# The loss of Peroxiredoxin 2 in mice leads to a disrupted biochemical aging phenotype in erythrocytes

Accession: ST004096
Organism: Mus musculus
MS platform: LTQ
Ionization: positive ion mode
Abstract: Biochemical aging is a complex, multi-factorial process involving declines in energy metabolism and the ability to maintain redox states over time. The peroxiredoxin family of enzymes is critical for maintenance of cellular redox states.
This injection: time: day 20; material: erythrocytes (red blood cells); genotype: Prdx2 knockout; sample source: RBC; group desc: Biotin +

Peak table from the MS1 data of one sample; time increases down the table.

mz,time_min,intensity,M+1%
333.2,5.74,1.4e4,-
277.4,5.74,1.1e4,-
740.6,5.74,1.1e4,-
530.3,5.74,9.7e3,-
501.6,5.75,3.4e4,-
553.5,5.75,3.2e4,-
457.4,5.75,2.6e4,-
415.4,5.75,2.1e4,-
860.6,5.75,2.0e4,-
869.3,5.75,1.9e4,-
694.4,5.75,1.8e4,-
305.3,5.75,1.6e4,-
530.9,5.75,1.5e4,56
737.3,5.75,1.4e4,-
281.2,5.75,1.4e4,-
653.2,5.75,1.2e4,-
690.4,5.75,1.2e4,-
780.5,5.75,6.3e4,-
496.3,5.75,3.5e4,-
795.6,5.75,2.9e4,-
802.7,5.75,2.1e4,-
845.6,5.75,1.9e4,-
888.0,5.75,1.7e4,-
545.6,5.75,1.5e4,-
366.6,5.75,1.4e4,-
680.5,5.75,1.3e4,-
340.3,5.75,1.1e4,-
436.7,5.75,1.1e4,-
805.1,5.76,6.9e4,-
825.4,5.76,4.6e4,-
800.6,5.76,3.2e4,-
807.5,5.76,3.2e4,-
664.5,5.76,3.1e4,-
779.6,5.76,2.9e4,-
330.1,5.76,2.9e4,-
565.8,5.76,2.3e4,-
452.3,5.76,2.3e4,-
131.2,5.76,1.9e4,-
829.7,5.76,1.9e4,-
134.1,5.76,1.6e4,-
